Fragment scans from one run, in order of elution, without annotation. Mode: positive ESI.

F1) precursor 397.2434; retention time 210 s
209.1321 <5%> 223.1130 <6%> 227.1429 <6%>
237.1286 <8%> 241.1237 <6%> 251.1790 <6%>
255.1381 <9%> 255.1744 <5%> 269.1907 <55%>
270.1942 <14%> 279.1750 <31%> 280.1757 <5%>
297.1855 <100%> 298.1883 <23%>

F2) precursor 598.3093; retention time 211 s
105.0331 <24%> 106.0350 <3%> 247.1470 <5%>
265.1605 <7%> 275.1403 <11%> 293.1537 <100%>
294.1577 <23%> 311.1664 <14%> 312.1667 <4%>
381.2050 <7%> 387.1936 <3%> 415.1897 <14%>
416.1943 <3%> 433.2025 <4%>

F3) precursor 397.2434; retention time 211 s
209.1328 <5%> 215.1081 <4%> 223.1136 <7%>
227.1447 <6%> 237.1279 <7%> 241.1233 <7%>
251.1793 <7%> 255.1382 <10%> 255.1743 <5%>
269.1905 <58%> 270.1929 <13%> 279.1748 <29%>
297.1854 <100%> 298.1884 <24%>

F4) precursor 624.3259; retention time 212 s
83.0492 <14%> 247.1502 <4%> 265.1594 <8%>
275.1432 <10%> 293.1548 <100%> 294.1580 <23%>
311.1635 <18%> 312.1690 <4%> 365.2081 <3%>
375.1953 <3%> 393.2057 <18%> 394.2083 <4%>
411.2158 <7%> 429.2061 <4%>

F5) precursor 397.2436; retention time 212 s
209.1326 <6%> 215.1086 <7%> 223.1123 <6%>
227.1437 <5%> 237.1298 <8%> 241.1241 <5%>
251.1794 <7%> 255.1380 <11%> 269.1907 <58%>
270.1930 <11%> 279.1750 <36%> 280.1776 <6%>
297.1854 <100%> 298.1887 <21%>

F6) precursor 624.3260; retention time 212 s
83.0490 <15%> 247.1498 <5%> 265.1580 <9%>
275.1431 <12%> 293.1539 <100%> 294.1575 <25%>
311.1643 <20%> 312.1679 <4%> 365.2094 <3%>
375.1963 <3%> 393.2057 <19%> 394.2072 <5%>
411.2159 <7%> 429.2049 <4%>

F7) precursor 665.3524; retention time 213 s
83.0509 <8%> 88.0760 <5%> 104.0852 <6%>
133.0891 <9%> 198.1201 <4%> 253.0838 <9%>
275.1420 <7%> 293.1542 <100%> 294.1532 <13%>
311.1637 <23%> 356.2130 <4%> 393.1992 <13%>
581.7966 <4%> 608.2389 <7%>

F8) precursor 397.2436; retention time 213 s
215.1072 <5%> 223.1115 <5%> 227.1436 <5%>
237.1284 <8%> 241.1240 <7%> 251.1794 <7%>
255.1383 <12%> 255.1741 <5%> 269.1906 <58%>
270.1940 <13%> 279.1756 <31%> 280.1772 <7%>
297.1858 <100%> 298.1877 <22%>

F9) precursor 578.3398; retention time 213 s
247.1488 <4%> 265.1595 <8%> 275.1441 <11%>
283.1705 <2%> 293.1540 <100%> 294.1569 <25%>
295.1604 <4%> 311.1630 <22%> 312.1664 <5%>
353.1755 <3%> 381.2067 <9%> 393.2044 <2%>
395.2219 <10%> 396.2265 <3%>

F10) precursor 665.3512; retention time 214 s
83.0491 <20%> 88.0752 <9%> 102.0905 <13%>
122.0357 <6%> 184.9672 <5%> 223.1466 <6%>
265.1546 <10%> 293.1526 <100%> 353.1793 <9%>
365.1475 <6%> 393.2094 <11%> 411.2135 <8%>
437.2458 <5%> 665.3492 <7%>

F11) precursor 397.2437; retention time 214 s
215.1068 <6%> 223.1125 <6%> 227.1434 <7%>
237.1270 <9%> 241.1225 <7%> 251.1806 <7%>
255.1382 <11%> 255.1743 <6%> 269.1906 <61%>
270.1930 <12%> 279.1748 <33%> 280.1776 <7%>
297.1857 <100%> 298.1888 <25%>

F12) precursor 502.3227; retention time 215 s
88.0749 <60%> 97.0640 <11%> 269.1889 <21%>
270.1942 <5%> 279.1722 <6%> 295.1703 <93%>
296.1717 <8%> 297.1845 <100%> 297.2329 <5%>
298.1887 <24%> 299.1890 <5%> 313.1763 <5%>
355.1912 <12%> 397.2285 <5%>

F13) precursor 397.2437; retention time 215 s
209.1331 <6%> 215.1071 <6%> 223.1115 <6%>
227.1440 <6%> 237.1287 <8%> 241.1236 <6%>
251.1804 <7%> 255.1387 <14%> 269.1905 <62%>
270.1939 <13%> 279.1751 <33%> 280.1769 <7%>
297.1855 <100%> 298.1881 <22%>

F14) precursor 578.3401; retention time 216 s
247.1477 <4%> 251.1439 <3%> 265.1579 <8%>
275.1429 <12%> 283.1687 <3%> 293.1540 <100%>
294.1574 <27%> 295.1593 <4%> 311.1638 <25%>
312.1668 <7%> 353.1731 <3%> 381.2055 <8%>
395.2224 <11%> 396.2231 <3%>

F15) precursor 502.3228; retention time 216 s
88.0758 <59%> 97.0637 <11%> 215.1102 <3%>
269.1898 <24%> 270.1945 <6%> 277.1572 <3%>
279.1766 <4%> 295.1697 <95%> 296.1730 <11%>
297.1847 <100%> 298.1889 <27%> 355.1915 <10%>
369.2074 <4%> 409.2322 <3%>

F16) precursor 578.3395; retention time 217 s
83.0492 <3%> 247.1483 <4%> 265.1590 <8%>
275.1431 <10%> 293.1543 <100%> 294.1576 <25%>
295.1602 <3%> 311.1638 <27%> 312.1677 <7%>
353.1736 <3%> 381.2044 <8%> 382.2099 <3%>
395.2199 <11%> 396.2245 <3%>

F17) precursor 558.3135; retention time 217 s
121.0647 <100%> 122.0683 <9%> 199.1152 <5%>
213.1268 <6%> 241.1589 <7%> 255.1388 <6%>
269.1906 <13%> 279.1758 <11%> 281.1525 <7%>
297.1844 <30%> 298.1890 <7%> 299.1614 <5%>
315.1957 <15%> 357.2062 <8%>

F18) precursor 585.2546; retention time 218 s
83.0489 <14%> 105.0330 <14%> 225.1279 <10%>
247.1483 <6%> 251.1451 <7%> 265.1595 <33%>
275.1426 <13%> 283.1689 <38%> 293.1547 <100%>
294.1585 <8%> 295.1704 <25%> 311.1645 <79%>
312.1667 <9%> 393.2072 <14%>

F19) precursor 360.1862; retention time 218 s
105.0337 <15%> 163.0764 <100%> 164.0797 <12%>

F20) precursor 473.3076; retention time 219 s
171.0663 <18%> 225.1298 <12%> 267.1717 <12%>
279.1702 <33%> 280.1794 <14%> 293.1534 <15%>
295.1679 <100%> 296.1725 <27%> 297.1880 <47%>
298.1811 <15%> 313.1749 <14%> 355.1895 <25%>
396.3049 <11%> 413.2668 <11%>

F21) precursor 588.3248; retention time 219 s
83.0490 <19%> 247.1494 <5%> 265.1590 <8%>
266.1618 <3%> 275.1450 <13%> 293.1544 <100%>
294.1559 <22%> 295.1692 <17%> 296.1718 <3%>
311.1636 <34%> 312.1684 <11%> 393.2049 <19%>
394.2098 <6%> 411.2147 <4%>

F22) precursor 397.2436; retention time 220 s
209.1331 <6%> 215.1073 <7%> 223.1124 <7%>
237.1280 <8%> 241.1229 <6%> 251.1795 <7%>
255.1385 <13%> 255.1742 <6%> 269.1907 <58%>
270.1935 <14%> 279.1751 <35%> 280.1772 <7%>
297.1855 <100%> 298.1884 <24%>

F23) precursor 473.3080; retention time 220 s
171.0664 <15%> 253.1564 <7%> 277.1642 <7%>
278.1553 <7%> 279.1712 <23%> 283.1938 <10%>
295.1685 <100%> 296.1657 <30%> 297.1807 <27%>
298.1862 <7%> 339.1859 <8%> 355.1917 <12%>
379.2239 <9%> 441.3730 <6%>

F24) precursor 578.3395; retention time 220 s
247.1464 <5%> 265.1593 <7%> 275.1436 <7%>
276.1472 <3%> 293.1538 <100%> 294.1575 <24%>
295.1597 <2%> 311.1639 <20%> 312.1664 <6%>
353.1765 <2%> 367.2279 <2%> 381.2079 <8%>
395.2201 <12%> 396.2248 <3%>

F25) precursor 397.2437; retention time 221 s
209.1325 <6%> 215.1074 <6%> 223.1125 <6%>
237.1281 <9%> 241.1223 <7%> 251.1797 <8%>
255.1389 <13%> 255.1737 <7%> 269.1910 <61%>
270.1935 <12%> 279.1749 <34%> 280.1775 <8%>
297.1856 <100%> 298.1886 <23%>

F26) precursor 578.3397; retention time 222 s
247.1497 <4%> 265.1591 <8%> 275.1443 <9%>
283.1697 <2%> 293.1542 <100%> 294.1569 <22%>
295.1594 <2%> 311.1637 <22%> 312.1674 <4%>
353.1767 <3%> 367.2252 <2%> 381.2041 <6%>
395.2213 <11%> 396.2236 <3%>

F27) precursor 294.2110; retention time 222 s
105.0711 <5%> 131.0856 <4%> 161.0967 <100%>
162.1000 <12%> 177.0908 <4%> 203.1076 <55%>
204.1100 <8%> 209.1160 <6%> 221.1174 <27%>
222.1249 <5%> 237.1131 <25%> 238.1435 <10%>
277.1787 <25%> 278.1896 <4%>

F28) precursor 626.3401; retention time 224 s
247.1483 <6%> 251.1444 <3%> 265.1595 <10%>
275.1440 <11%> 293.1543 <100%> 294.1562 <22%>
295.1609 <3%> 311.1648 <22%> 312.1665 <5%>
367.2241 <3%> 395.2205 <12%> 396.2234 <4%>
413.2296 <4%> 429.2076 <4%>

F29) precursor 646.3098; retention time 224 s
105.0333 <29%> 106.0360 <4%> 247.1487 <6%>
265.1610 <10%> 275.1441 <10%> 293.1543 <100%>
294.1574 <22%> 311.1646 <18%> 312.1698 <3%>
397.1830 <3%> 415.1901 <18%> 416.1959 <3%>
429.2035 <5%> 433.2027 <5%>

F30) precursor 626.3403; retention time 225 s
247.1485 <5%> 265.1598 <10%> 275.1437 <11%>
283.1673 <3%> 293.1543 <100%> 294.1572 <23%>
311.1645 <23%> 312.1670 <4%> 353.1749 <3%>
367.2257 <3%> 395.2204 <13%> 396.2209 <3%>
413.2314 <4%> 429.2040 <3%>

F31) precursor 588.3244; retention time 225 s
83.0493 <19%> 265.1581 <12%> 266.1633 <4%>
275.1436 <10%> 283.1696 <5%> 293.1537 <100%>
294.1562 <23%> 295.1685 <20%> 311.1641 <34%>
312.1671 <12%> 313.1756 <4%> 393.2056 <21%>
394.2079 <5%> 411.2166 <6%>

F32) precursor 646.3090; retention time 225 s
105.0338 <27%> 247.1486 <5%> 265.1588 <7%>
275.1442 <12%> 276.1449 <3%> 293.1541 <100%>
294.1573 <22%> 311.1627 <15%> 387.2004 <4%>
397.1788 <3%> 415.1895 <15%> 416.1913 <4%>
429.2080 <4%> 433.1992 <5%>

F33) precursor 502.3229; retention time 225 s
88.0754 <33%> 97.0654 <11%> 267.1726 <4%>
269.1905 <9%> 277.1585 <3%> 279.1762 <3%>
295.1691 <100%> 296.1727 <13%> 297.1846 <45%>
298.1902 <9%> 313.1791 <5%> 355.1906 <15%>
409.2320 <3%> 440.2508 <3%>

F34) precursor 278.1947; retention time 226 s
91.0527 <18%> 105.0700 <27%> 117.0710 <42%>
149.0233 <73%> 155.0879 <9%> 179.0839 <8%>
191.0865 <17%> 205.1007 <12%> 209.1321 <9%>
233.1338 <100%> 234.1356 <14%> 235.1678 <15%>
237.1290 <11%> 249.1262 <7%>

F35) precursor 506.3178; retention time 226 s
88.0753 <3%> 97.0646 <4%> 267.1740 <6%>
277.1598 <4%> 295.1702 <100%> 296.1728 <30%>
297.1804 <5%> 313.1792 <4%> 355.1904 <16%>
356.1930 <4%>

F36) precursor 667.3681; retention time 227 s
108.0445 <5%> 253.1075 <5%> 255.1202 <7%>
265.1532 <8%> 293.1535 <100%> 294.1640 <15%>
311.1601 <12%> 311.1859 <6%> 395.2232 <25%>
413.2212 <7%> 429.2045 <17%> 607.2387 <10%>
608.2233 <5%> 667.3593 <28%>

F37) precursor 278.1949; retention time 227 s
84.0803 <7%> 91.0536 <24%> 105.0701 <25%>
117.0702 <21%> 149.0227 <55%> 155.0880 <13%>
191.0835 <17%> 205.1005 <5%> 207.1171 <5%>
223.1120 <9%> 233.1329 <100%> 234.1357 <11%>
235.1708 <5%> 237.1318 <7%>

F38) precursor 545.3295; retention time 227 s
213.1246 <17%> 241.1541 <17%> 255.1389 <20%>
269.1917 <51%> 293.1560 <41%> 294.1546 <31%>
295.1645 <17%> 297.1862 <100%> 315.1922 <26%>
357.2085 <33%> 431.2026 <39%> 469.2223 <19%>
471.2356 <31%> 545.3225 <24%>

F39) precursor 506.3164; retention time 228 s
97.0643 <5%> 267.1745 <4%> 277.1580 <4%>
295.1698 <100%> 296.1731 <28%> 297.1801 <5%>
313.1797 <5%> 355.1900 <17%> 356.1922 <6%>

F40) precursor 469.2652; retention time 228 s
225.1279 <3%> 267.1732 <7%> 268.1774 <2%>
277.1595 <4%> 295.1691 <100%> 296.1714 <25%>
355.1912 <11%>

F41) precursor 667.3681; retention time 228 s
88.9774 <6%> 233.1309 <9%> 275.1388 <9%>
293.1547 <100%> 294.1552 <13%> 311.1684 <47%>
337.2334 <6%> 353.1835 <7%> 377.2106 <8%>
378.1545 <6%> 395.2148 <15%> 413.2264 <8%>
437.2243 <7%> 608.2536 <6%>

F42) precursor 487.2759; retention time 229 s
97.0658 <9%> 253.1540 <2%> 267.1751 <7%>
277.1573 <3%> 295.1692 <100%> 296.1730 <17%>
297.1775 <4%> 313.1812 <9%> 355.1902 <12%>
409.3869 <2%>

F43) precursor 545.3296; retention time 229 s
199.1137 <40%> 213.1276 <40%> 269.1890 <65%>
279.1723 <37%> 283.1712 <29%> 293.1557 <29%>
295.1657 <35%> 297.1838 <100%> 298.1924 <23%>
311.1652 <41%> 329.1743 <30%> 357.2084 <24%>
431.2023 <68%> 471.2378 <72%>

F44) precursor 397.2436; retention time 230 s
209.1330 <7%> 215.1071 <6%> 223.1120 <7%>
227.1427 <6%> 237.1280 <9%> 241.1222 <7%>
251.1790 <7%> 255.1387 <13%> 269.1909 <60%>
270.1934 <13%> 279.1747 <33%> 280.1783 <7%>
297.1858 <100%> 298.1887 <23%>

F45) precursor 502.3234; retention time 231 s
88.0752 <25%> 97.0649 <7%> 267.1720 <4%>
269.1914 <5%> 277.1585 <4%> 279.1769 <3%>
295.1691 <100%> 296.1716 <13%> 297.1850 <40%>
298.1867 <6%> 313.1793 <5%> 355.1889 <20%>
356.1971 <3%> 469.2596 <3%>

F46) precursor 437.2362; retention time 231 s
123.0411 <4%> 279.1721 <2%> 297.1881 <3%>
337.1767 <100%> 338.1781 <22%>

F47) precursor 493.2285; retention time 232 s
105.0326 <33%> 147.0805 <8%> 225.1294 <12%>
251.1411 <9%> 265.1584 <49%> 266.1626 <9%>
283.1681 <50%> 284.1705 <12%> 293.1525 <60%>
294.1568 <18%> 295.1682 <69%> 296.1726 <45%>
311.1635 <100%> 312.1670 <28%>

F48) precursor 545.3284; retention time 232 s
83.0474 <30%> 121.1036 <24%> 227.1414 <25%>
241.1588 <24%> 255.1390 <36%> 269.1923 <54%>
279.1713 <37%> 283.1732 <45%> 297.1852 <82%>
298.1870 <39%> 311.1650 <28%> 315.1945 <43%>
431.2066 <98%> 471.2348 <100%>

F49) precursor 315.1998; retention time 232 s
173.0975 <11%> 175.1108 <15%> 189.1278 <15%>
213.1295 <28%> 217.1240 <11%> 227.1434 <22%>
231.1393 <21%> 237.1271 <11%> 245.1548 <13%>
255.1746 <25%> 269.1906 <30%> 270.1939 <15%>
279.1763 <26%> 297.1835 <100%>

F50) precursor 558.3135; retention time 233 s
121.0650 <100%> 122.0681 <9%> 199.1127 <9%>
213.1280 <9%> 241.1612 <5%> 255.1360 <5%>
269.1900 <19%> 279.1748 <12%> 281.1533 <9%>
297.1837 <32%> 298.1889 <7%> 299.1663 <5%>
315.1961 <19%> 357.2058 <11%>

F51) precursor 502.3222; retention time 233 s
88.0754 <34%> 89.0775 <3%> 97.0645 <5%>
267.1758 <6%> 269.1911 <9%> 277.1584 <3%>
279.1726 <3%> 295.1694 <100%> 296.1726 <12%>
297.1845 <41%> 298.1893 <8%> 313.1763 <3%>
355.1886 <14%> 440.2523 <3%>

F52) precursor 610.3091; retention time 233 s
83.0474 <8%> 105.0328 <17%> 247.1510 <6%>
265.1587 <8%> 275.1434 <11%> 293.1536 <100%>
294.1570 <19%> 311.1632 <29%> 312.1654 <6%>
393.2049 <8%> 394.2076 <3%> 415.1867 <10%>
416.1942 <3%> 433.2032 <3%>

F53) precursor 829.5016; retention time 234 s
255.1397 <2%> 269.1906 <16%> 270.1913 <3%>
279.1738 <6%> 297.1850 <100%> 298.1876 <21%>
397.2365 <6%>

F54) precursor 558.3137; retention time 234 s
121.0650 <100%> 122.0691 <9%> 199.1124 <11%>
213.1272 <8%> 241.1588 <5%> 255.1376 <5%>
269.1898 <19%> 279.1740 <11%> 281.1546 <7%>
297.1843 <36%> 298.1884 <7%> 299.1640 <6%>
315.1941 <16%> 357.2037 <9%>

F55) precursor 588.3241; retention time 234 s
83.0488 <18%> 225.1295 <2%> 247.1483 <4%>
265.1590 <9%> 275.1430 <10%> 293.1538 <100%>
294.1566 <23%> 295.1657 <5%> 311.1629 <33%>
312.1666 <7%> 353.1727 <5%> 393.2053 <20%>
394.2075 <5%> 411.2157 <6%>

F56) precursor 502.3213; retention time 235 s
88.0755 <33%> 97.0643 <5%> 267.1739 <4%>
269.1892 <10%> 279.1718 <3%> 295.1699 <100%>
296.1714 <14%> 297.1850 <34%> 298.1885 <8%>
313.1815 <3%> 355.1909 <13%> 409.2348 <3%>
440.2462 <3%> 469.2574 <3%>

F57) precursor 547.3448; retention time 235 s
83.0488 <22%> 241.1561 <19%> 255.1388 <20%>
269.1895 <47%> 279.1771 <25%> 283.1706 <34%>
297.1846 <86%> 311.1633 <48%> 315.1961 <29%>
329.1747 <25%> 431.2055 <100%> 432.2043 <22%>
471.2381 <71%> 472.2382 <26%>

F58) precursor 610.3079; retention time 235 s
83.0477 <11%> 105.0335 <22%> 106.0368 <4%>
247.1521 <5%> 265.1589 <7%> 275.1436 <11%>
276.1435 <3%> 293.1534 <100%> 294.1572 <24%>
311.1639 <39%> 312.1674 <10%> 393.2065 <9%>
415.1872 <12%> 433.1997 <5%>

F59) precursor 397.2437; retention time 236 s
215.1074 <5%> 223.1117 <6%> 227.1440 <6%>
237.1279 <8%> 241.1228 <6%> 251.1790 <6%>
255.1386 <11%> 255.1738 <5%> 269.1903 <56%>
270.1928 <10%> 279.1743 <33%> 280.1780 <6%>
297.1854 <100%> 298.1884 <22%>

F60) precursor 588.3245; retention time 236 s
83.0490 <21%> 247.1482 <4%> 265.1594 <9%>
275.1429 <12%> 293.1542 <100%> 294.1574 <19%>
295.1643 <4%> 311.1636 <34%> 312.1667 <6%>
353.1742 <4%> 375.1937 <3%> 393.2047 <22%>
394.2084 <6%> 411.2150 <5%>

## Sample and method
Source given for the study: eudicotyledons
MS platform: Maxis II q-TOF
Preparation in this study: Plant extracts analysed on a Maxis II q-TOF with MS2 acquisition; solvent blanks and pooled QC injections interspersed.
Study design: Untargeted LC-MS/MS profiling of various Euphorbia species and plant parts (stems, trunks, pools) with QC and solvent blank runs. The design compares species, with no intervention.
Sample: material: stem
Data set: Various plant parts
Keywords: Euphorbia, LC-MS
